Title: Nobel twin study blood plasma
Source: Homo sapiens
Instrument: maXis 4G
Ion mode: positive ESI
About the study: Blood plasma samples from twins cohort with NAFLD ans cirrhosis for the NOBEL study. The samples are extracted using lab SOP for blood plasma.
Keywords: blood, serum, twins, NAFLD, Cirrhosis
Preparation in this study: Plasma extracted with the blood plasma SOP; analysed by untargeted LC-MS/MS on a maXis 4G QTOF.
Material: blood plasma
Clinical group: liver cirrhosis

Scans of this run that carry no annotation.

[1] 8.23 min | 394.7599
above 33% of base peak: [291.1698]
8-33%: [184.0706, 167.0427, 192.9558, 300.6728, 86.0981, 210.9659, 104.1047, 233.2809, 300.1760]
below 8%: [237.1843, 296.0612, 153.0422, 294.0661, 95.0845, 254.1534, 279.1416, 381.2766]

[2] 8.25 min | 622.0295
above 33% of base peak: [622.0291]
8-33%: [540.0106, 184.0740, 104.1065]
below 8%: [541.0199, 415.9604, 325.2427, 204.9769, 212.9160, 248.9125, 475.9882, 185.0877, 619.4251, 124.9969, 510.7686, 133.1017, 231.9186, 271.1233]

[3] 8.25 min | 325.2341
above 33% of base peak: [325.2358]
8-33%: [165.0649, 296.0448, 245.1098, 162.9462, 184.0731, 244.1573, 283.2747, 239.9892, 270.2137, 323.1864]
below 8%: [151.0407, 266.9299, 142.9951, 263.1392, 287.1547, 314.0753, 205.0758]

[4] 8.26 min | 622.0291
above 33% of base peak: [622.0284]
8-33%: [184.0716, 540.0009]
below 8%: [319.2264, 289.9385, 248.9835, 247.9290, 254.9249, 271.9312, 267.9414, 288.9317, 325.2349, 455.9819, 285.9501, 558.0112, 321.2368, 180.9664, 526.4871]

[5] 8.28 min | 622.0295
above 33% of base peak: [622.0296]
8-33%: [184.0729, 477.9748, 540.0054, 455.9876]
below 8%: [247.9312, 475.9822, 212.9138, 331.9506, 325.2350, 309.9515, 207.9899, 270.0053, 321.2362, 504.3746, 319.2381, 444.3578, 250.9744]

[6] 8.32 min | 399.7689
above 33% of base peak: [339.2227, 357.2332]
8-33%: [331.2117, 86.0958, 137.1311, 184.0742, 198.9700, 163.0114, 262.2491, 355.2056, 390.7704, 209.1156, 322.2147, 95.0830, 321.2347, 337.2011, 200.0930, 141.0156]

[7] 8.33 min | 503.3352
above 33% of base peak: [503.3341]
8-33%: [184.0712, 501.3163, 104.1091, 500.3605, 333.2443, 401.1463, 209.0851, 234.0685, 315.1959, 418.7151, 435.2453, 282.2045, 383.1687, 372.2723, 471.3472, 305.2311]
below 8%: [225.1147]

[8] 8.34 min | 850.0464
above 33% of base peak: [807.9995, 809.0069]
8-33%: [184.0710, 850.0536, 807.9271, 478.3218, 836.5779, 563.9755, 330.9612, 675.9860]
below 8%: [170.0695, 474.3199, 596.1486, 809.9984, 293.9792, 359.9538, 384.1899, 120.0796]

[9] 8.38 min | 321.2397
above 33% of base peak: [321.2414]
8-33%: [303.6768, 263.2034, 319.2279, 150.0638]
below 8%: [123.0975, 244.9995, 196.9694, 87.9630, 223.1001, 273.1913, 319.1660, 183.1323, 222.0297, 207.0782, 151.0748, 319.1994, 220.1240]

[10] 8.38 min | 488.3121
above 33% of base peak: [488.3058, 445.2680]
8-33%: [176.9946, 486.3380, 291.2334, 223.1674, 379.2482, 456.7151, 446.2719, 481.8191, 460.0982, 441.2489, 381.2659, 485.3177, 169.0246, 177.0750, 344.1742, 391.2492]

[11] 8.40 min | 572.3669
above 33% of base peak: [572.3742, 513.2934, 146.9828]
8-33%: [104.1051, 514.2981, 530.4288, 288.1203, 178.9158, 542.6395, 180.9488, 569.0638, 252.9105, 304.2364, 346.9060, 490.2184, 387.2707, 527.3488, 323.2440]

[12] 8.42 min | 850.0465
above 33% of base peak: [807.9988]
8-33%: [808.9994, 184.0731, 850.0482, 846.5403, 496.2470]
below 8%: [442.1688, 253.0036, 693.9724, 111.9753, 124.1190, 166.0259, 245.9431, 343.2050, 672.9420, 843.5447, 227.9252, 746.0745]

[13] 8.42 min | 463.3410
above 33% of base peak: [294.3161, 463.3471, 461.3262, 163.1105, 429.3437, 81.0698, 445.3349, 184.0770, 289.2134, 446.3297, 173.1346, 283.1788, 183.1124, 223.0643, 403.3141]
8-33%: [448.3394, 305.2481, 423.2173]

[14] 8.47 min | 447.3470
above 33% of base peak: [447.3507, 161.1342, 413.3531]
8-33%: [159.0817, 221.0928, 117.0678, 445.3318, 444.7767, 430.3373, 337.2123, 339.2306, 388.3355, 207.2143, 271.2082, 355.2480, 115.0344, 234.1688, 97.1069]

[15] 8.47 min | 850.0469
above 33% of base peak: [808.0024, 184.0732]
8-33%: [850.0477, 583.9701, 675.9712, 809.0042, 829.6933, 225.9368]
below 8%: [635.9636, 445.2986, 478.3250, 175.9894, 245.9354, 258.9550, 318.1863, 195.1186, 581.2776, 597.4178]

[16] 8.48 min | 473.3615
above 33% of base peak: [473.3552]
8-33%: [109.1029, 185.1315, 413.3379, 455.3588, 121.1017, 363.2525, 119.0850, 243.1787, 123.1150, 232.2359, 341.2706, 343.2455, 329.2446]
below 8%: [299.1491, 206.1989, 209.0772, 251.1951]

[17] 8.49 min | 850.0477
above 33% of base peak: [807.9989, 184.0712]
8-33%: [850.0500, 809.0138, 185.0767, 299.9244, 599.5021, 123.0904, 830.5901, 491.2389, 193.0085, 203.1395, 568.8157, 210.9594, 310.9808, 177.0646, 183.9469, 468.2176]

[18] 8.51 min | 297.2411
above 33% of base peak: [297.2392]
8-33%: [243.1881, 263.2325, 225.1022, 97.1017, 149.0266, 183.1703, 95.0861, 197.1956, 206.0792, 239.1965, 261.2167, 271.1616]
below 8%: [136.9942, 192.0685, 186.1364, 251.2395, 265.1831]

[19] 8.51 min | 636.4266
above 33% of base peak: [184.0737, 636.4254]
8-33%: [125.0002]
below 8%: [185.0785, 86.0934, 548.4062, 445.1046, 104.1065, 415.1995, 132.0527, 323.1528, 334.2739, 437.0578, 166.0620, 634.4254, 165.1615, 416.3450, 457.1559]

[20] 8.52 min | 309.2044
above 33% of base peak: [309.2066]
8-33%: [307.2558, 245.1093, 210.1304, 85.1007, 137.0064, 177.1225, 81.0682, 153.1628, 169.0520, 153.1251, 233.1730, 206.1329, 156.1341, 191.0913, 290.1602, 109.1038]

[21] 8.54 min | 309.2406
above 33% of base peak: [276.9409, 82.9449, 293.1775, 215.1536, 221.1549, 223.9968, 114.0887, 175.0614, 251.2381, 184.8318, 286.8256, 199.0631, 263.2025, 281.2176, 291.2751, 173.9877, 243.2132, 303.1964]

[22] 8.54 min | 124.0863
above 33% of base peak: [124.0860]
8-33%: [79.0561]
below 8%: [85.0754, 118.0619]

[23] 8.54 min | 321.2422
above 33% of base peak: [321.2399]
8-33%: [319.2286, 185.0073]
below 8%: [281.2046, 193.1179, 262.1849, 80.9454, 314.0226, 217.0737, 319.1786, 247.0884, 255.1290, 165.0913, 303.1299]

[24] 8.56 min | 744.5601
above 33% of base peak: [184.0732]
8-33%: [744.5504]
below 8%: [605.5516, 680.5350, 427.2990, 176.9294, 627.2161, 125.0013, 174.8817, 573.2620, 182.0951, 114.9155, 245.1202, 107.0847, 179.1085, 415.3170, 601.5299, 185.0790]

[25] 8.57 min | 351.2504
above 33% of base peak: [351.2510]
8-33%: [184.0728, 349.2754, 331.2039, 236.9386, 121.0123, 278.9341]
below 8%: [230.1487, 164.0795, 165.1255, 280.9406, 333.2737, 173.0619, 279.2058, 331.2693, 282.8348, 349.2122, 248.8507]

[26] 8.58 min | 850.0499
above 33% of base peak: [807.9988, 184.0744]
8-33%: [809.0135, 246.9168, 311.0989]
below 8%: [797.2294, 276.9721, 652.4612, 782.5620, 848.5273, 816.4399, 277.9729, 205.0968, 493.2239, 595.4729, 850.0526, 807.9095, 133.1014]

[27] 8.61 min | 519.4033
above 33% of base peak: [184.0744, 223.1712, 519.4028, 205.1600]
8-33%: [327.2487, 345.2852, 104.1082, 501.4092, 166.0629, 163.1462, 493.2867, 224.1783, 487.3496, 517.2552, 121.1007, 149.0938, 272.0916, 322.2202]

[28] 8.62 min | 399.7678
above 33% of base peak: [339.2155, 313.2040, 340.2314]
8-33%: [151.1452, 337.2100, 397.3173, 321.2126, 380.2438, 341.1276, 355.2266, 124.9973, 370.1776, 159.9839, 267.1240, 333.2331, 335.1894, 343.2192, 397.2687]

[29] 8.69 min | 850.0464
above 33% of base peak: [808.0004, 184.0736]
8-33%: [809.0024, 850.0496, 124.9977, 655.9763, 175.9872, 505.3550, 675.9828, 782.5725, 221.9473]
below 8%: [248.9090, 693.9908, 596.1724, 723.4732, 818.5381, 391.2153, 563.9664]

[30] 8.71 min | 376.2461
above 33% of base peak: [376.2487]
below 8%: [83.0796, 154.8905, 358.1850, 127.1438, 196.2134, 81.0683, 316.2249, 89.0582, 109.0986, 319.2198, 196.1069, 251.1300, 265.9315, 331.2918, 119.0657, 273.0770, 317.2230]

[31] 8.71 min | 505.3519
above 33% of base peak: [505.3469, 503.3317]
8-33%: [184.0756, 503.3751, 283.1898, 502.3588, 488.3400, 305.1726, 351.1027, 187.1409, 255.0830, 277.2196, 343.2679, 265.1523, 489.3499, 234.9758, 334.2899, 225.1107]

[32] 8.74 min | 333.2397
above 33% of base peak: [333.2419]
8-33%: [331.3026]
below 8%: [331.1019, 319.3070, 225.0857, 95.0860, 139.0038, 278.1324, 214.0995, 203.1812, 223.1183, 105.0690, 157.9666, 271.2386, 233.0399, 293.1353, 145.0476, 255.0543]

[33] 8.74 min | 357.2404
above 33% of base peak: [357.2424, 355.2824]
8-33%: [233.2247, 314.3144, 250.8994, 267.2096, 202.1102, 337.2428, 320.2769, 267.1556, 201.0845, 95.0868, 184.0927, 298.2557]
below 8%: [155.1430, 205.1591, 264.9322, 293.2462]

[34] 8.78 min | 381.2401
above 33% of base peak: [381.2415]
8-33%: [343.2575, 321.2402, 184.0696, 120.0649, 159.0759, 379.2370, 137.0611, 333.1578, 166.0666, 205.1547, 83.0838, 239.0385, 308.2424, 328.6733, 113.0667, 325.2475, 361.2718]

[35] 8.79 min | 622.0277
above 33% of base peak: [622.0312]
8-33%: [184.0720, 540.0052, 477.9861]
below 8%: [329.9540, 229.9187, 250.9112, 476.0221, 619.4426, 457.2847, 475.9919, 185.9521, 267.9368, 393.9734, 457.9740, 227.9223, 289.9450, 334.9331]

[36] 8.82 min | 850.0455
above 33% of base peak: [807.9976, 184.0720]
8-33%: [809.0013, 850.0477, 185.0737, 246.9162, 146.9802, 518.3021, 724.8912, 493.3608, 848.3381, 537.4339, 353.7144, 847.5506]
below 8%: [397.1802, 195.0649, 782.5575, 489.3620]

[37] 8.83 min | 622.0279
above 33% of base peak: [622.0298]
8-33%: [184.0703]
below 8%: [540.0056, 558.0054, 619.4369, 477.9863, 165.0902, 206.9714, 232.9216, 478.3203, 545.3134, 289.9451, 351.9641, 294.9435, 620.4361, 186.9596, 476.4145, 207.1374]

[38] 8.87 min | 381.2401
above 33% of base peak: [381.2428]
8-33%: [379.2820, 133.1021, 135.1144, 287.2371, 189.1630, 372.7165, 379.1793]
below 8%: [95.0909, 355.2244, 117.0668, 119.0886, 130.0734, 157.0984, 378.7604, 193.1975, 207.0230, 231.0980]

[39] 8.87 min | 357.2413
above 33% of base peak: [357.2431]
8-33%: [355.2805, 245.2199, 263.2375, 337.2605]
below 8%: [113.0778, 117.0712, 207.1762, 337.2920, 268.1732, 81.0706, 185.0777, 99.0813, 322.3542, 113.0253, 123.1173, 184.0678, 324.0945]

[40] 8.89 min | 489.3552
above 33% of base peak: [487.3445, 489.3575]
8-33%: [486.3368, 109.1020, 473.3554, 475.3876, 471.3691, 422.7678, 468.3944]
below 8%: [472.3482, 473.3901, 267.1978, 460.2788, 81.0726, 343.2570, 358.2411, 195.1221, 239.9181]

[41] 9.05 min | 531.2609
above 33% of base peak: [531.2620]
below 8%: [375.1738, 263.0474, 515.2261, 320.1115, 376.1788, 289.1700, 319.1080, 488.3020, 529.3397, 516.2366, 431.2250, 487.3180, 184.0704, 399.7864, 517.2275, 87.1015, 193.1593]

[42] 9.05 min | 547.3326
above 33% of base peak: [375.1723, 487.2980, 263.0459, 319.1102, 431.2329]
8-33%: [488.2986, 376.1768, 509.2761, 432.2363]
below 8%: [510.2802, 320.1149, 264.0516, 489.3037, 377.1758, 394.1888, 183.0821, 335.1970, 317.1729]

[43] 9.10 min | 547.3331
above 33% of base peak: [487.2990, 375.1721, 263.0469, 319.1089, 431.2368, 488.3007]
8-33%: [376.1756, 509.2834, 264.0472]
below 8%: [489.3030, 432.2407, 320.1107, 510.2781, 393.1751, 527.9941, 183.0862, 377.1703, 539.5087]

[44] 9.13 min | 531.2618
above 33% of base peak: [531.2650]
8-33%: [375.1719, 487.2928, 263.0483, 231.0988, 529.3766, 515.3715]
below 8%: [109.0647, 431.2411, 508.0013, 517.3839, 319.1096, 345.1487, 351.2755, 239.1791, 437.2734, 376.1700, 419.3081]

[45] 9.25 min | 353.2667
above 33% of base peak: [353.2671]
8-33%: [184.0731, 329.1596, 264.2671]
below 8%: [351.2597, 311.1481, 170.9917, 195.0690, 167.0325, 199.0011, 293.1774, 311.1882, 331.1599, 172.9927, 239.1270, 176.9918, 143.0804, 217.0415]

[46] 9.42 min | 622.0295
above 33% of base peak: [622.0266]
8-33%: [540.0046, 227.9254, 367.1946]
below 8%: [184.0707, 393.9741, 245.9377, 206.9696, 248.9758, 478.3218, 147.1180, 415.9759, 558.0274, 192.0506, 619.4390, 287.9539, 289.9458, 349.9559]

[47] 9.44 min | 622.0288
above 33% of base peak: [622.0304]
8-33%: [184.0722, 540.0060, 367.1916]
below 8%: [373.9707, 368.1992, 124.9991, 247.9280, 558.0200, 210.9197, 212.9184, 477.9914, 210.1579, 267.9398, 379.7577, 351.9546, 579.3859, 620.4445]

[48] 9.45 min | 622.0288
above 33% of base peak: [622.0294, 184.0728]
8-33%: [331.9543]
below 8%: [540.0054, 269.9316, 558.0214, 227.9247, 620.4612, 349.9573, 287.9508, 229.9147, 245.9377, 185.0754, 461.3779, 509.3153, 186.0821, 228.9080, 165.0935]

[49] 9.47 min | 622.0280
above 33% of base peak: [622.0275]
8-33%: [184.0722]
below 8%: [540.0110, 475.9928, 477.9896, 331.9581, 558.0158, 227.9213, 245.9349, 413.9716, 267.9444, 140.0661, 254.9217, 619.4402, 393.9638, 226.9144, 435.3070, 619.3741]

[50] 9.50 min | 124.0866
above 33% of base peak: [124.0886]
8-33%: [83.0597]
below 8%: [115.9618]

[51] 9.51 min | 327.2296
above 33% of base peak: [327.2315]
8-33%: [233.1560, 325.2652]
below 8%: [95.0894, 141.0192, 306.6682, 228.0837, 182.0344, 117.0348, 166.0995, 171.1142, 176.1157, 205.0917, 223.1722, 325.2363, 151.1115, 307.2698, 311.1322]

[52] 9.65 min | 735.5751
above 33% of base peak: [379.2826, 184.0738]
8-33%: [380.2874, 735.5669]
below 8%: [125.0007, 185.0785, 319.1901, 234.0889, 253.0765, 732.6098, 183.8957, 271.1349, 733.5495, 86.0606, 371.2731, 453.2559, 140.0696, 233.1052]

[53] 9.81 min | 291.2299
above 33% of base peak: [291.2309]
8-33%: [280.1585, 274.1755, 126.9703, 83.0820, 198.0989, 203.0005, 133.1000, 151.0866, 195.1293, 192.0684, 235.2057, 206.1620, 163.9850, 249.1297, 231.1776, 236.0065]
below 8%: [268.8141]

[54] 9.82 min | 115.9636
above 33% of base peak: [115.9638]
8-33%: [92.9517]

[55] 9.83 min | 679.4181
above 33% of base peak: [679.4183]
below 8%: [677.4045, 184.0743, 220.1797, 323.1929, 219.1749, 324.1932, 203.1528, 380.2627, 539.8738, 641.3897, 676.3870, 546.3188, 677.3243, 440.1897, 447.3954, 205.1239, 265.2529]

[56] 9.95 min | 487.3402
above 33% of base peak: [321.2414, 487.3414, 322.2418]
8-33%: [485.3614, 189.0956, 207.1011, 263.1635, 485.3962, 313.2463, 190.0911, 319.2224]
below 8%: [81.0691, 264.1723, 433.3667, 123.0836, 121.1007, 141.9942, 247.1667]

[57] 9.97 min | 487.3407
above 33% of base peak: [487.3385, 321.2406, 485.3557, 189.0844]
8-33%: [301.2190, 209.1161, 322.2475, 253.2164, 207.0976, 302.2174, 473.3599, 467.3839, 174.0981, 484.3664, 253.2367, 181.0814, 445.1921, 455.3914]

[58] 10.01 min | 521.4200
above 33% of base peak: [521.4170, 519.3234, 503.4356, 129.0549, 93.0705]
8-33%: [501.3870, 503.4082, 95.0862, 121.0991, 223.1671, 177.1636, 519.3946, 81.0690, 518.3857, 279.2335, 131.0866, 485.4040, 504.4127]

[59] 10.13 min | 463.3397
above 33% of base peak: [239.1623, 463.3403]
8-33%: [461.3586, 247.1627, 121.0996, 461.2433]
below 8%: [279.2292, 133.0994, 217.1231, 99.1150, 327.2317, 295.2194, 343.2050, 431.4630, 97.0999, 119.0843, 361.1648, 460.3218]

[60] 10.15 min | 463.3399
above 33% of base peak: [239.1614, 135.1138, 211.1289, 461.2931, 461.3487, 403.3565, 247.1674, 123.1232, 428.3816, 220.0866]
8-33%: [282.1162, 331.2351, 445.4138, 173.1314, 223.1716, 317.2429, 257.1469, 422.3824]

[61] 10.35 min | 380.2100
above 33% of base peak: [357.1933, 339.1891, 189.0043, 358.1991, 359.1885, 185.0110]
8-33%: [167.0354, 199.0254, 340.1891, 203.0236, 341.1776, 380.2112, 170.9902, 174.9936, 378.2536, 172.9924, 187.0101, 169.0127]

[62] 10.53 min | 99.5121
above 33% of base peak: [97.0087, 88.0034]
8-33%: [98.0072, 93.0026]

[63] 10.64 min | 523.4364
above 33% of base peak: [503.4113, 523.4359, 504.4174, 111.0432, 81.0668, 184.0740, 129.0553, 521.4155, 405.3699]
8-33%: [505.4136, 392.3631, 391.3602, 467.3734, 173.1301, 392.2774, 225.1742, 123.1152, 83.0862]

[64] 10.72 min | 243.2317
above 33% of base peak: [243.2333]
8-33%: [117.0900, 103.0748, 97.1045, 124.0815, 99.1180, 210.2003, 179.9557]
below 8%: [90.0631, 83.0862, 185.0730, 81.0677, 109.0973]

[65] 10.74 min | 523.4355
above 33% of base peak: [503.4092, 505.4236, 184.0744]
8-33%: [523.4385, 521.4194, 225.1843, 485.4070, 504.4077, 163.1515, 237.1859, 127.0745, 151.1109, 391.3620, 468.3866, 489.4257, 521.3471, 487.4011, 405.3758]

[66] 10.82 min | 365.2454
above 33% of base peak: [365.2459]
8-33%: [184.0741, 354.8226]
below 8%: [99.1156, 363.2518, 135.0953, 270.1781, 125.0007, 241.2198, 321.1562, 252.1385, 168.8672]

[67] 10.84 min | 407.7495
above 33% of base peak: [337.1681, 184.0727, 125.0005, 163.0140, 339.1636, 86.0953]
8-33%: [171.0309, 189.0014, 185.0069, 335.1586, 338.1819, 131.0023, 407.7460, 87.1016, 170.9883, 174.9848, 177.0191, 181.0510]

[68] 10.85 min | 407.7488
above 33% of base peak: [337.1661, 184.0752]
8-33%: [339.1607, 86.0961, 407.7445, 338.1693, 334.1688, 124.9985, 189.0045, 340.1657, 163.0160, 199.0065, 239.0593, 185.0096, 225.0401, 172.9884, 187.0054, 140.9971]

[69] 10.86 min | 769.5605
above 33% of base peak: [184.0732]
8-33%: [627.5386, 758.5720, 124.9992]
below 8%: [628.5350, 185.0757, 759.5703, 146.9837, 86.0963, 769.5648, 760.5837, 341.3095, 754.5306, 721.4871, 575.4977, 597.4898, 756.5593, 766.5847]

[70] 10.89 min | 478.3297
above 33% of base peak: [478.3351]
8-33%: [441.3695, 475.3835, 85.0999, 123.0846, 239.1481, 207.1370, 147.1141, 184.0749, 303.2354, 121.0666, 123.1134, 476.3752, 174.1083, 256.8424, 311.2207, 221.1315, 457.4041]

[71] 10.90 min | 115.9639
above 33% of base peak: [115.9638]
below 8%: [92.9452]

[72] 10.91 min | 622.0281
above 33% of base peak: [622.0268, 618.4763]
8-33%: [619.4856, 184.0748, 225.9276, 189.0097]
below 8%: [244.9255, 331.9500, 540.0084, 185.0732, 353.3010, 393.9799, 227.9273, 620.4523, 125.0010, 217.0815, 354.9607, 191.9551]

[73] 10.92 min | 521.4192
above 33% of base peak: [503.4147, 184.0745]
8-33%: [504.4128, 95.0846, 521.4200, 478.3329, 139.1111, 487.4139, 109.1001, 505.4258, 419.3932, 486.4095, 420.4062, 107.0876, 283.2136, 190.1734, 79.0543, 104.1087]

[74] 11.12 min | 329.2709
above 33% of base peak: [184.0723, 236.2345]
8-33%: [86.0965, 327.3427, 264.2686, 326.3616, 329.2697, 124.0836, 265.2686, 137.1368, 75.0246, 82.0628, 125.0017, 158.9640, 282.9055, 228.2328, 298.0353]
below 8%: [97.0986]
